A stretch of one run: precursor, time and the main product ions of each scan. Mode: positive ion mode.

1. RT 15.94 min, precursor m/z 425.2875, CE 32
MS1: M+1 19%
#1 80.948 | 6
#2 365.195 | 24
#3 425.291 | 999

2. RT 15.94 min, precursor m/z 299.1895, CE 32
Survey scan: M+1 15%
#1 56.965 | 37
#2 267.163 | 284
#3 285.024 | 12
#4 285.174 | 999
#5 299.192 | 103

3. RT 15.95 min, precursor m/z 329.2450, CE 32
#1 80.948 | 159
#2 82.945 | 62
#3 84.938 | 57
#4 98.984 | 999
#5 174.992 | 172
#6 176.989 | 108
#7 190.876 | 49
#8 208.884 | 75
#9 252.998 | 47
#10 282.940 | 50
#11 294.960 | 67
#12 297.051 | 69
#13 300.946 | 48

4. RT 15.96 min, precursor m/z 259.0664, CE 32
#1 57.070 | 62
#2 80.948 | 123
#3 82.944 | 130
#4 84.960 | 60
#5 167.018 | 89
#6 168.925 | 47
#7 185.030 | 273
#8 197.030 | 138
#9 199.059 | 46
#10 201.024 | 75
#11 203.107 | 167
#12 212.945 | 71
#13 213.028 | 50
#14 215.041 | 877
#15 218.869 | 130
#16 219.875 | 89
#17 227.049 | 105
#18 245.051 | 999

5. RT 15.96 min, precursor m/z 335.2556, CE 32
#1 80.948 | 37
#2 91.055 | 50
#3 149.024 | 73
#4 216.874 | 54
#5 289.167 | 45
#6 303.142 | 85
#7 303.222 | 37
#8 335.253 | 999

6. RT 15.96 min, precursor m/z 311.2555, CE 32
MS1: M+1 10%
#1 80.948 | 15
#2 95.085 | 12
#3 109.101 | 11
#4 159.125 | 15
#5 161.097 | 18
#6 208.884 | 10
#7 225.041 | 30
#8 296.914 | 13
#9 302.798 | 17
#10 311.252 | 999

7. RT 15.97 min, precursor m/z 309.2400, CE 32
#1 72.937 | 502
#2 84.938 | 131
#3 90.948 | 120
#4 190.873 | 539
#5 191.880 | 164
#6 206.868 | 392
#7 207.874 | 146
#8 208.884 | 999
#9 218.869 | 122
#10 220.884 | 221
#11 221.152 | 148
#12 222.892 | 105
#13 224.881 | 122
#14 236.878 | 262
#15 262.896 | 397
#16 264.912 | 126
#17 294.959 | 351
#18 295.957 | 129

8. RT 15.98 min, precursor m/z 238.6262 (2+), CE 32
#1 59.787 | 230
#2 59.793 | 196
#3 89.060 | 446
#4 99.081 | 458
#5 136.931 | 415
#6 149.060 | 230
#7 154.942 | 342
#8 172.952 | 262
#9 180.962 | 330
#10 206.987 | 207
#11 224.064 | 881
#12 224.953 | 466
#13 225.044 | 858
#14 227.024 | 428
#15 241.038 | 372
#16 242.959 | 236
#17 415.190 | 261
#18 433.201 | 999

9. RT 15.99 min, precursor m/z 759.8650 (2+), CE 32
#1 291.805 | 63
#2 397.904 | 61
#3 405.874 | 114
#4 423.885 | 56
#5 435.922 | 112
#6 437.918 | 64
#7 439.916 | 269
#8 440.916 | 57
#9 453.928 | 116
#10 538.867 | 59
#11 584.902 | 70
#12 596.897 | 169
#13 597.897 | 80
#14 598.891 | 999
#15 599.892 | 313
#16 600.895 | 84
#17 757.865 | 193
#18 920.840 | 99

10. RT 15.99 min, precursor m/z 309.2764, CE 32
#1 55.935 | 52
#2 57.070 | 41
#3 72.938 | 127
#4 80.948 | 58
#5 190.873 | 141
#6 191.879 | 61
#7 206.869 | 111
#8 207.876 | 41
#9 208.884 | 399
#10 208.924 | 43
#11 218.867 | 64
#12 224.878 | 59
#13 236.878 | 69
#14 262.892 | 121
#15 276.947 | 54
#16 280.847 | 41
#17 294.962 | 119
#18 309.276 | 999

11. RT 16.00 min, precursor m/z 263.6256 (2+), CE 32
#1 72.938 | 743
#2 81.071 | 251
#3 189.168 | 294
#4 190.875 | 403
#5 208.887 | 891
#6 209.887 | 250
#7 216.933 | 354
#8 217.943 | 271
#9 220.791 | 259
#10 226.456 | 502
#11 227.451 | 999
#12 230.939 | 385
#13 233.465 | 312
#14 234.462 | 486
#15 234.952 | 460
#16 236.459 | 284
#17 245.229 | 347
#18 248.967 | 297

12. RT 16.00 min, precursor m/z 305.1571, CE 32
#1 51.940 | 54
#2 67.935 | 94
#3 84.938 | 33
#4 201.865 | 121
#5 202.873 | 291
#6 203.879 | 92
#7 216.889 | 42
#8 217.860 | 37
#9 218.868 | 348
#10 219.876 | 126
#11 220.884 | 431
#12 221.884 | 47
#13 230.868 | 30
#14 234.900 | 64
#15 242.905 | 58
#16 272.953 | 31
#17 290.963 | 126
#18 305.160 | 999

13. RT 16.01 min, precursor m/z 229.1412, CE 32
#1 99.079 | 325
#2 109.101 | 315
#3 136.954 | 999
#4 166.945 | 461
#5 168.924 | 503
#6 182.936 | 549
#7 183.969 | 300
#8 185.028 | 654
#9 186.936 | 446
#10 196.957 | 946
#11 197.041 | 457
#12 200.951 | 430
#13 214.972 | 514
#14 215.039 | 868
#15 218.871 | 731

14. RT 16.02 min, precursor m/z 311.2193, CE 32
#1 69.070 | 492
#2 73.047 | 496
#3 80.948 | 594
#4 82.945 | 451
#5 95.086 | 674
#6 109.101 | 408
#7 208.885 | 623
#8 218.869 | 540
#9 225.043 | 999
#10 241.039 | 458

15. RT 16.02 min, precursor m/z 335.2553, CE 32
#1 80.948 | 49
#2 91.054 | 58
#3 149.023 | 80
#4 157.019 | 42
#5 170.998 | 35
#6 174.991 | 58
#7 189.006 | 98
#8 200.881 | 41
#9 203.020 | 43
#10 216.876 | 77
#11 220.872 | 38
#12 225.043 | 79
#13 279.088 | 36
#14 303.142 | 93
#15 303.225 | 68
#16 306.984 | 32
#17 335.256 | 999

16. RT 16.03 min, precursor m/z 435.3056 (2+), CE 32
#1 80.948 | 40
#2 86.096 | 122
#3 125.001 | 49
#4 168.982 | 32
#5 181.053 | 37
#6 184.036 | 48
#7 184.073 | 999
#8 185.078 | 29
#9 196.977 | 94
#10 256.004 | 96
#11 264.269 | 242
#12 265.274 | 64
#13 321.126 | 42
#14 389.203 | 59
#15 425.801 | 363
#16 426.301 | 158
#17 426.798 | 148
#18 668.516 | 30

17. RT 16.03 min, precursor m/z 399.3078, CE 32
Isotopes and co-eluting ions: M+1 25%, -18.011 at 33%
#1 75.992 | 17
#2 80.948 | 49
#3 133.036 | 23
#4 161.030 | 202
#5 399.312 | 999

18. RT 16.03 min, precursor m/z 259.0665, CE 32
#1 80.948 | 178
#2 82.945 | 111
#3 84.960 | 67
#4 167.019 | 112
#5 168.925 | 48
#6 170.118 | 53
#7 185.030 | 296
#8 197.030 | 125
#9 201.023 | 54
#10 212.946 | 121
#11 214.995 | 59
#12 215.040 | 940
#13 215.087 | 66
#14 218.867 | 173
#15 219.875 | 101
#16 227.046 | 77
#17 230.957 | 70
#18 245.050 | 999

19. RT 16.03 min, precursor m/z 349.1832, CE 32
#1 80.948 | 14
#2 95.085 | 18
#3 139.015 | 17
#4 155.192 | 15
#5 181.048 | 13
#6 200.880 | 28
#7 216.875 | 26
#8 218.890 | 20
#9 272.984 | 89
#10 302.946 | 29
#11 317.181 | 30
#12 320.959 | 36
#13 349.183 | 999

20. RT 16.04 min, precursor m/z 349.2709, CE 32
#1 80.948 | 120
#2 101.029 | 69
#3 139.015 | 94
#4 200.880 | 163
#5 216.873 | 110
#6 218.889 | 175
#7 272.982 | 365
#8 302.948 | 76
#9 317.181 | 114
#10 320.957 | 151
#11 349.274 | 999

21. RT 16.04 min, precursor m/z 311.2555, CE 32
#1 72.937 | 332
#2 80.947 | 228
#3 143.082 | 160
#4 225.045 | 451
#5 296.920 | 192
#6 307.135 | 625
#7 309.151 | 999

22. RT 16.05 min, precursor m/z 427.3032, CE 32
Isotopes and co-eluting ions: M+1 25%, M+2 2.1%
#1 188.944 | 18
#2 301.143 | 8
#3 427.305 | 999

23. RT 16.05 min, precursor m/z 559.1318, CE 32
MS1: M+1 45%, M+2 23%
#1 80.947 | 48
#2 203.076 | 17
#3 379.096 | 19
#4 382.668 | 19
#5 559.129 | 999

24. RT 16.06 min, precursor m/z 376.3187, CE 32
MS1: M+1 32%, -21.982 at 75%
#1 51.956 | 5
#2 71.085 | 5
#3 82.945 | 7
#4 94.072 | 13
#5 94.084 | 7
#6 203.876 | 5
#7 312.172 | 16
#8 330.180 | 37
#9 348.195 | 8
#10 348.412 | 8
#11 376.320 | 999

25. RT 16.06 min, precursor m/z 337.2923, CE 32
#1 81.053 | 215
#2 99.063 | 999
#3 202.874 | 242
#4 218.867 | 414
#5 220.884 | 234
#6 263.258 | 207
#7 290.964 | 230
#8 308.979 | 193

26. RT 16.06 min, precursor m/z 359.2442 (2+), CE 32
#1 57.070 | 590
#2 71.086 | 494
#3 81.070 | 233
#4 83.086 | 196
#5 85.101 | 314
#6 95.086 | 468
#7 109.101 | 246
#8 208.995 | 363
#9 239.237 | 219
#10 240.129 | 812
#11 240.630 | 207
#12 241.022 | 999
#13 242.021 | 195
#14 359.249 | 181
#15 405.215 | 535
#16 406.215 | 209
#17 461.241 | 183
#18 479.251 | 169

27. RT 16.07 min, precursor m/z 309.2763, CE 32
#1 55.935 | 113
#2 72.937 | 395
#3 80.948 | 137
#4 84.937 | 127
#5 190.872 | 319
#6 191.880 | 113
#7 206.868 | 241
#8 207.876 | 111
#9 208.884 | 719
#10 218.871 | 106
#11 224.881 | 147
#12 236.878 | 130
#13 262.893 | 266
#14 276.944 | 105
#15 294.961 | 282
#16 295.138 | 122
#17 307.136 | 193
#18 309.276 | 999

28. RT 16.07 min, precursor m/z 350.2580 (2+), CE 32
#1 57.070 | 66
#2 80.948 | 104
#3 112.028 | 999
#4 131.001 | 189
#5 202.874 | 358
#6 218.868 | 243
#7 220.885 | 169
#8 223.049 | 231
#9 231.143 | 708
#10 231.645 | 108
#11 274.980 | 66
#12 286.931 | 64
#13 295.194 | 115
#14 302.796 | 65
#15 304.942 | 460
#16 313.206 | 100
#17 322.956 | 423
#18 387.244 | 66

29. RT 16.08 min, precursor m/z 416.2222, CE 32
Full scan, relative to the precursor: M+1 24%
#1 55.935 | 215
#2 71.929 | 98
#3 72.937 | 202
#4 89.940 | 98
#5 90.948 | 149
#6 91.055 | 75
#7 113.976 | 107
#8 115.957 | 74
#9 128.964 | 77
#10 129.971 | 81
#11 144.958 | 86
#12 295.197 | 117
#13 296.195 | 464
#14 302.788 | 76
#15 313.207 | 237
#16 314.209 | 999
#17 332.217 | 125
#18 370.233 | 192

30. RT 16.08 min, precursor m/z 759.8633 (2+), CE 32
#1 184.074 | 90
#2 291.807 | 58
#3 397.903 | 61
#4 405.875 | 107
#5 435.920 | 88
#6 439.915 | 301
#7 440.919 | 64
#8 453.928 | 110
#9 584.909 | 74
#10 596.901 | 81
#11 598.892 | 999
#12 599.894 | 333
#13 600.892 | 125
#14 612.896 | 50
#15 757.868 | 202
#16 759.870 | 58
#17 920.846 | 104
#18 921.848 | 52

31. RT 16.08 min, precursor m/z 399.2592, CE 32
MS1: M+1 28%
#1 57.070 | 32
#2 80.949 | 35
#3 84.960 | 39
#4 133.034 | 100
#5 140.877 | 29
#6 150.136 | 22
#7 151.009 | 20
#8 161.030 | 999
#9 161.060 | 43
#10 212.868 | 23
#11 315.240 | 22
#12 385.224 | 31

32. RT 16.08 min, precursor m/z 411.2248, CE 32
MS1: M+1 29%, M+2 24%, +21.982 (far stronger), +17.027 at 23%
#1 80.948 | 999
#2 112.939 | 85

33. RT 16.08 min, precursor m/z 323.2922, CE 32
#1 72.937 | 303
#2 80.948 | 107
#3 84.938 | 230
#4 102.948 | 117
#5 190.873 | 406
#6 191.879 | 181
#7 206.868 | 212
#8 208.883 | 999
#9 209.886 | 132
#10 218.864 | 242
#11 220.884 | 137
#12 224.877 | 191
#13 234.862 | 105
#14 248.877 | 100
#15 252.872 | 106
#16 290.919 | 153
#17 308.935 | 648
#18 309.936 | 108

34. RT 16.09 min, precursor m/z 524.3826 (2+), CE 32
#1 80.948 | 165
#2 104.108 | 127
#3 161.911 | 49
#4 184.074 | 999
#5 191.555 | 51
#6 302.801 | 65
#7 339.292 | 111
#8 495.907 | 110

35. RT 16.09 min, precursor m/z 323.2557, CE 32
#1 72.937 | 360
#2 84.938 | 187
#3 102.948 | 170
#4 144.995 | 115
#5 190.873 | 451
#6 191.879 | 137
#7 200.882 | 86
#8 206.866 | 257
#9 207.875 | 117
#10 208.883 | 999
#11 209.884 | 135
#12 218.866 | 250
#13 220.884 | 175
#14 224.879 | 165
#15 236.878 | 113
#16 252.875 | 99
#17 290.926 | 161
#18 308.936 | 753

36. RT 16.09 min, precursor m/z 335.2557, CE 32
#1 91.054 | 12
#2 101.017 | 8
#3 216.876 | 11
#4 302.782 | 15
#5 303.142 | 21
#6 317.214 | 10
#7 335.257 | 999

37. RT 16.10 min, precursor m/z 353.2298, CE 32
#1 274.979 | 907
#2 306.939 | 999

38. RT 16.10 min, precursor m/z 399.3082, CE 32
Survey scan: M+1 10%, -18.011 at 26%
#1 57.070 | 5
#2 80.948 | 10
#3 161.031 | 12
#4 399.309 | 999

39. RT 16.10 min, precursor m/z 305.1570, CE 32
#1 51.940 | 99
#2 67.935 | 166
#3 201.865 | 231
#4 202.873 | 642
#5 203.881 | 207
#6 216.892 | 101
#7 217.863 | 60
#8 218.868 | 810
#9 219.876 | 289
#10 220.884 | 999
#11 221.886 | 115
#12 230.872 | 72
#13 232.885 | 60
#14 234.900 | 147
#15 242.905 | 121
#16 272.957 | 52
#17 276.858 | 63
#18 290.963 | 268

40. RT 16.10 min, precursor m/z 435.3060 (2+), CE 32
#1 80.947 | 25
#2 81.070 | 27
#3 86.096 | 147
#4 124.999 | 68
#5 167.036 | 27
#6 184.074 | 999
#7 184.102 | 27
#8 185.077 | 40
#9 196.975 | 39
#10 256.000 | 95
#11 264.268 | 294
#12 265.272 | 49
#13 274.003 | 29
#14 321.123 | 34
#15 425.802 | 331
#16 426.304 | 152
#17 426.799 | 162
#18 668.519 | 28

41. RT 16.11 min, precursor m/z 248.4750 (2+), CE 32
#1 80.947 | 463
#2 95.086 | 362
#3 99.044 | 404
#4 99.080 | 935
#5 146.974 | 375
#6 159.065 | 999
#7 163.039 | 386
#8 188.970 | 413
#9 189.021 | 284
#10 202.897 | 305
#11 202.984 | 519
#12 217.012 | 323
#13 220.446 | 432
#14 220.904 | 412
#15 227.453 | 591
#16 233.154 | 298
#17 234.033 | 318
#18 236.456 | 387

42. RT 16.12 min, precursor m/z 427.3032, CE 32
#1 57.070 | 25
#2 71.085 | 18
#3 80.948 | 23
#4 95.086 | 14
#5 100.945 | 14
#6 162.945 | 14
#7 180.959 | 19
#8 184.073 | 38
#9 198.969 | 18
#10 219.946 | 12
#11 264.270 | 17
#12 301.139 | 16
#13 324.261 | 22
#14 324.326 | 999
#15 417.817 | 31

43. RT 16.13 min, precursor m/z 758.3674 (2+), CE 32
#1 184.073 | 73
#2 291.807 | 88
#3 405.876 | 137
#4 435.922 | 129
#5 437.923 | 93
#6 439.918 | 281
#7 453.931 | 137
#8 584.904 | 109
#9 594.902 | 148
#10 596.896 | 349
#11 598.893 | 999
#12 599.898 | 207
#13 612.902 | 202
#14 755.877 | 107
#15 771.857 | 89
#16 916.847 | 270
#17 917.857 | 153
#18 918.821 | 112

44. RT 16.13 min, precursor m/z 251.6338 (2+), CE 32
#1 95.050 | 113
#2 98.984 | 919
#3 99.080 | 332
#4 116.984 | 140
#5 136.931 | 115
#6 143.000 | 186
#7 149.023 | 121
#8 158.995 | 124
#9 161.010 | 558
#10 173.011 | 999
#11 174.012 | 120
#12 191.022 | 120
#13 195.912 | 160
#14 205.995 | 113
#15 219.017 | 327
#16 220.015 | 313
#17 441.210 | 156
#18 459.217 | 245

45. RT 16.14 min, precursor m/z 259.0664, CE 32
#1 67.935 | 55
#2 80.948 | 130
#3 82.945 | 90
#4 84.960 | 66
#5 167.018 | 91
#6 170.118 | 46
#7 185.030 | 330
#8 197.030 | 150
#9 201.024 | 90
#10 212.947 | 57
#11 213.960 | 50
#12 215.040 | 999
#13 218.868 | 143
#14 219.875 | 67
#15 227.048 | 110
#16 230.958 | 54
#17 231.035 | 66
#18 245.051 | 999

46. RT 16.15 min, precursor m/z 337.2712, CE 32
#1 51.941 | 126
#2 67.935 | 176
#3 82.945 | 107
#4 99.062 | 375
#5 201.868 | 205
#6 202.873 | 694
#7 203.881 | 176
#8 208.886 | 174
#9 218.867 | 999
#10 219.877 | 143
#11 220.884 | 907
#12 230.871 | 126
#13 234.902 | 121
#14 242.908 | 181
#15 258.864 | 161
#16 290.965 | 504
#17 308.980 | 603
#18 322.924 | 120

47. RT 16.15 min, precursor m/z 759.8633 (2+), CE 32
#1 184.074 | 98
#2 291.803 | 70
#3 331.802 | 51
#4 397.904 | 59
#5 405.875 | 111
#6 435.920 | 94
#7 439.916 | 291
#8 440.920 | 60
#9 453.932 | 108
#10 538.868 | 51
#11 584.903 | 76
#12 596.897 | 83
#13 598.891 | 999
#14 599.892 | 339
#15 600.891 | 103
#16 612.905 | 54
#17 757.872 | 188
#18 920.837 | 108

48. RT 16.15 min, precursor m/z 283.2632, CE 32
#1 57.070 | 999
#2 69.070 | 767
#3 71.086 | 654
#4 81.070 | 731
#5 83.086 | 820
#6 89.060 | 843
#7 95.086 | 908
#8 97.064 | 420
#9 97.101 | 555
#10 109.101 | 437
#11 123.119 | 475
#12 133.087 | 446
#13 135.117 | 480
#14 149.133 | 504
#15 227.888 | 453
#16 248.243 | 389
#17 251.179 | 809
#18 266.258 | 480

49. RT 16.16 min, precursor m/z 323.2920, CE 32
#1 72.937 | 307
#2 84.938 | 167
#3 102.948 | 144
#4 190.873 | 429
#5 191.879 | 146
#6 206.869 | 261
#7 207.875 | 125
#8 208.884 | 999
#9 209.886 | 156
#10 218.865 | 261
#11 220.884 | 166
#12 224.879 | 171
#13 226.893 | 107
#14 236.880 | 106
#15 248.876 | 103
#16 252.874 | 97
#17 290.927 | 144
#18 308.934 | 739

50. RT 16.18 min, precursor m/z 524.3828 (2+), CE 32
#1 81.070 | 221
#2 83.085 | 177
#3 85.101 | 251
#4 95.086 | 399
#5 109.101 | 264
#6 239.237 | 460
#7 240.130 | 242
#8 241.022 | 233
#9 311.168 | 190
#10 313.273 | 999
#11 314.169 | 169
#12 314.277 | 225
#13 359.244 | 437
#14 387.205 | 347
#15 405.214 | 595
#16 406.215 | 214
#17 461.238 | 232
#18 479.251 | 372

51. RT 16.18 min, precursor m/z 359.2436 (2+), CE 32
#1 57.070 | 773
#2 71.086 | 720
#3 81.070 | 323
#4 83.086 | 269
#5 85.101 | 449
#6 95.086 | 694
#7 109.102 | 354
#8 166.986 | 209
#9 208.995 | 272
#10 239.239 | 206
#11 241.021 | 508
#12 313.274 | 522
#13 314.169 | 211
#14 387.206 | 368
#15 405.215 | 999
#16 406.213 | 300
#17 461.243 | 390
#18 479.255 | 221

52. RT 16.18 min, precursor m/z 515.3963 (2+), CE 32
#1 81.069 | 12
#2 85.101 | 21
#3 95.086 | 23
#4 109.101 | 13
#5 112.028 | 101
#6 131.002 | 89
#7 149.013 | 11
#8 223.049 | 68
#9 231.143 | 194
#10 231.645 | 28
#11 295.194 | 117
#12 296.199 | 11
#13 313.205 | 57
#14 313.275 | 19
#15 350.258 | 999
#16 350.759 | 294
#17 369.232 | 14
#18 387.242 | 73

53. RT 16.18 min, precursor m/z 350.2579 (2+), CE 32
#1 57.070 | 126
#2 71.086 | 103
#3 81.070 | 38
#4 85.101 | 65
#5 95.085 | 62
#6 109.101 | 38
#7 112.028 | 250
#8 131.002 | 244
#9 149.012 | 46
#10 223.049 | 160
#11 231.143 | 407
#12 231.645 | 89
#13 295.194 | 272
#14 296.197 | 33
#15 313.205 | 192
#16 313.275 | 41
#17 350.258 | 999
#18 387.241 | 184

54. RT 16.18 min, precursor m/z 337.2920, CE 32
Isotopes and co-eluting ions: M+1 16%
#1 63.042 | 10
#2 81.052 | 15
#3 99.063 | 77
#4 218.868 | 6
#5 263.255 | 14
#6 319.283 | 14
#7 337.293 | 999

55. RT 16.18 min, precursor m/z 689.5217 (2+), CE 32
#1 95.086 | 246
#2 109.102 | 152
#3 239.238 | 411
#4 240.130 | 157
#5 241.021 | 153
#6 311.167 | 118
#7 313.274 | 999
#8 314.276 | 174
#9 329.178 | 103
#10 359.244 | 957
#11 359.745 | 281
#12 385.201 | 104
#13 387.204 | 271
#14 403.215 | 140
#15 405.215 | 429
#16 406.214 | 124
#17 461.240 | 191
#18 479.252 | 323

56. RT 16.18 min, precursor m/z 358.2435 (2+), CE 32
#1 57.070 | 460
#2 71.086 | 369
#3 81.070 | 211
#4 83.086 | 172
#5 85.101 | 239
#6 95.086 | 389
#7 109.101 | 210
#8 164.985 | 397
#9 239.023 | 169
#10 310.169 | 249
#11 311.167 | 405
#12 313.274 | 313
#13 328.182 | 184
#14 329.177 | 348
#15 385.202 | 181
#16 402.217 | 421
#17 403.215 | 999
#18 459.240 | 216

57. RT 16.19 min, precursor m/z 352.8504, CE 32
#1 58.054 | 715
#2 72.998 | 643
#3 88.310 | 999

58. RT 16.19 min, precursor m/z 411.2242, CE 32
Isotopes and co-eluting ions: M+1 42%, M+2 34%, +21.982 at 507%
#1 80.948 | 999
#2 353.266 | 26
#3 379.262 | 24

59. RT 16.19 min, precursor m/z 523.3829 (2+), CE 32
#1 81.070 | 148
#2 83.086 | 111
#3 85.101 | 189
#4 95.086 | 261
#5 109.102 | 195
#6 146.973 | 123
#7 239.237 | 335
#8 310.170 | 215
#9 311.167 | 565
#10 313.274 | 999
#11 329.178 | 274
#12 357.748 | 225
#13 358.245 | 133
#14 385.204 | 311
#15 402.218 | 239
#16 403.214 | 573
#17 459.237 | 184
#18 477.249 | 135

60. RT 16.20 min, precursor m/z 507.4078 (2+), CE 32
#1 71.086 | 81
#2 80.948 | 59
#3 81.070 | 49
#4 82.945 | 63
#5 85.101 | 62
#6 95.086 | 94
#7 104.040 | 88
#8 109.102 | 53
#9 207.072 | 193
#10 223.154 | 331
#11 223.655 | 74
#12 239.237 | 46
#13 313.275 | 100
#14 342.269 | 999
#15 342.771 | 426
#16 371.264 | 686
#17 372.267 | 148
#18 445.298 | 46

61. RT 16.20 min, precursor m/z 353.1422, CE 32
#1 153.847 | 999

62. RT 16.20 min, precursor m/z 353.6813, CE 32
#1 158.563 | 997
#2 186.680 | 999

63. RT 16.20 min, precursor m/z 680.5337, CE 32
#1 57.070 | 45
#2 70.065 | 45
#3 71.085 | 27
#4 80.947 | 18
#5 88.076 | 113
#6 102.091 | 108
#7 112.028 | 77
#8 131.001 | 26
#9 223.050 | 31
#10 231.143 | 98
#11 295.195 | 31
#12 298.310 | 999
#13 302.796 | 26
#14 313.203 | 41
#15 350.258 | 468
#16 350.761 | 110
#17 387.237 | 30
#18 674.527 | 17

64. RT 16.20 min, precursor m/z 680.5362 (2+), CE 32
#1 102.092 | 62
#2 112.028 | 27
#3 131.003 | 16
#4 170.124 | 12
#5 223.049 | 15
#6 231.143 | 38
#7 295.199 | 18
#8 298.310 | 999
#9 299.314 | 112
#10 313.206 | 27
#11 350.258 | 467
#12 350.759 | 150
#13 350.988 | 24
#14 351.263 | 20
#15 353.267 | 19
#16 387.241 | 22
#17 760.954 | 11
#18 1309.208 | 11

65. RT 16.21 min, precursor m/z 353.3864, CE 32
#1 108.900 | 999
#2 114.136 | 955

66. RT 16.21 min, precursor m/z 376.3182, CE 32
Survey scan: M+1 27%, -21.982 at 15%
#1 94.073 | 6
#2 94.086 | 7
#3 312.168 | 5
#4 330.182 | 10
#5 376.319 | 999

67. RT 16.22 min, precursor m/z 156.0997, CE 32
#1 75.936 | 114
#2 91.904 | 272
#3 92.903 | 780
#4 104.948 | 445
#5 106.964 | 210
#6 107.945 | 77
#7 109.966 | 118
#8 110.072 | 91
#9 110.914 | 169
#10 110.957 | 87
#11 115.015 | 99
#12 122.914 | 125
#13 123.930 | 206
#14 124.929 | 999
#15 128.068 | 186
#16 141.939 | 144
#17 142.940 | 777
#18 156.103 | 136

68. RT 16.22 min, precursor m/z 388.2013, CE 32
#1 80.948 | 655
#2 82.945 | 303
#3 129.924 | 194
#4 149.972 | 253
#5 310.133 | 288
#6 314.167 | 540
#7 332.179 | 999
#8 340.179 | 234
#9 350.188 | 489
#10 358.193 | 315

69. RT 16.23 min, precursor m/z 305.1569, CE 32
#1 51.940 | 53
#2 67.935 | 98
#3 84.938 | 29
#4 102.948 | 25
#5 201.866 | 126
#6 202.874 | 272
#7 203.881 | 83
#8 216.890 | 51
#9 217.860 | 36
#10 218.869 | 308
#11 219.874 | 111
#12 220.884 | 411
#13 221.885 | 45
#14 230.869 | 35
#15 234.899 | 72
#16 242.904 | 55
#17 290.964 | 129
#18 305.159 | 999

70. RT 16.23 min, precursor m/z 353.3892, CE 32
#1 69.410 | 883
#2 181.519 | 999
#3 247.450 | 940

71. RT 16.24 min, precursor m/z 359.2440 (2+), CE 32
#1 73.047 | 667
#2 76.981 | 699
#3 80.948 | 952
#4 132.959 | 654
#5 216.297 | 999
#6 313.205 | 953

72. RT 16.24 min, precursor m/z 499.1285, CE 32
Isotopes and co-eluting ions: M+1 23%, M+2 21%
#1 60.045 | 13
#2 80.948 | 10
#3 256.265 | 8
#4 302.774 | 10
#5 499.128 | 999

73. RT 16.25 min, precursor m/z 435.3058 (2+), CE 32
#1 86.096 | 104
#2 104.107 | 35
#3 125.001 | 40
#4 168.982 | 41
#5 181.052 | 40
#6 184.074 | 999
#7 195.067 | 39
#8 196.976 | 137
#9 256.001 | 97
#10 258.999 | 36
#11 264.269 | 253
#12 265.273 | 48
#13 313.273 | 94
#14 389.202 | 77
#15 425.803 | 336
#16 426.304 | 150
#17 426.799 | 189
#18 668.539 | 39

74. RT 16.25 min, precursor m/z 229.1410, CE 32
#1 71.049 | 232
#2 80.948 | 379
#3 136.954 | 970
#4 152.931 | 386
#5 154.966 | 455
#6 168.955 | 318
#7 182.940 | 653
#8 185.031 | 633
#9 186.935 | 419
#10 196.957 | 571
#11 197.042 | 489
#12 197.078 | 348
#13 200.951 | 444
#14 214.967 | 779
#15 215.040 | 999
#16 218.865 | 490

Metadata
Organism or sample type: Homo sapiens
Mass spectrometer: Thermo Q Exactive HF-X Orbitrap
Sample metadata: birth outcome: Not-live birth; clinical group: low semen quality; material: seminal plasma; chromatography: Reversed phase; Acquity UPLC HSS T3 C18 (100 x 2.1mm, 1.8um); seminal quality: LSQ
Project: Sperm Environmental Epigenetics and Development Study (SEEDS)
